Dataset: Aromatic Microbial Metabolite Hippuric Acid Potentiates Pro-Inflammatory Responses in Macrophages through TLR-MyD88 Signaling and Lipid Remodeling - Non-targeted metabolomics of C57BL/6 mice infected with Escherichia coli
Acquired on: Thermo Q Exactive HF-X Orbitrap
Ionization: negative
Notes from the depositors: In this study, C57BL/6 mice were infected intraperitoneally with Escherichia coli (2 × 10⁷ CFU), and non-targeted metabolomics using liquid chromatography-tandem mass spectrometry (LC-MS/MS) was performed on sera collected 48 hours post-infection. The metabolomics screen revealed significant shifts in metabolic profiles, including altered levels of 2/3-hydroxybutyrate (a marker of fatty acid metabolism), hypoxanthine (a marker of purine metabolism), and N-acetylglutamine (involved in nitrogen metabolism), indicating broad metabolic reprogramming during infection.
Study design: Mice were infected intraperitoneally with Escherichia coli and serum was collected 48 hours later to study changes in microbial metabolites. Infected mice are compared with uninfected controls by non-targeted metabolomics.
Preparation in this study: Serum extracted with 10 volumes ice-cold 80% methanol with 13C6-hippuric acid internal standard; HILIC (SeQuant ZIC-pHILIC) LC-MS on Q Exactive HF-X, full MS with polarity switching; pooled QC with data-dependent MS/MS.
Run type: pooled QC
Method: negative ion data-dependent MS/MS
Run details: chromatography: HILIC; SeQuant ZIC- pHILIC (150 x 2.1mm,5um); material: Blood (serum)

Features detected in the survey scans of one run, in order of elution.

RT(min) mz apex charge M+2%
18.69 94.981 5.0e6 - -
18.69 86.975 1.9e6 - -
18.72 84.009 2.3e6 - -
18.73 94.993 1.2e6 - -
18.75 94.990 4.5e5 - -
18.76 129.092 1.3e6 - -
18.78 91.022 5.1e6 - -
18.78 350.921 4.5e6 1 -
18.78 138.020 3.5e6 - -
18.78 143.108 2.9e6 - -
18.78 115.076 2.8e6 - -
18.78 86.975 1.9e6 - -
18.78 196.939 1.6e6 - -
18.78 234.936 1.5e6 - -
18.78 374.879 8.8e5 - -
18.78 194.906 8.5e5 - -
18.78 93.001 7.6e5 - -
18.78 94.990 4.9e5 - -
18.78 248.887 4.2e5 - -
18.79 93.035 4.5e6 - -
18.79 219.176 3.7e6 - -
18.79 121.029 2.5e6 - -
18.79 73.030 1.5e6 - -
18.79 171.139 1.1e6 - -
18.79 78.959 9.1e5 - -
18.79 526.885 8.1e5 1 -
18.79 392.877 4.0e5 - -
18.83 94.981 5.1e6 - -
18.85 138.020 3.5e6 - -
18.85 115.076 2.7e6 - -
18.85 94.993 1.3e6 - -
18.86 116.929 4.2e6 - -
18.88 171.139 1.1e6 - -
18.89 84.009 2.3e6 - -
18.91 93.035 4.4e6 - -
18.91 219.176 3.4e6 - -
18.91 143.108 2.8e6 - -
18.91 101.061 2.7e6 - -
18.91 94.993 1.4e6 - -
18.91 89.024 8.6e5 - -
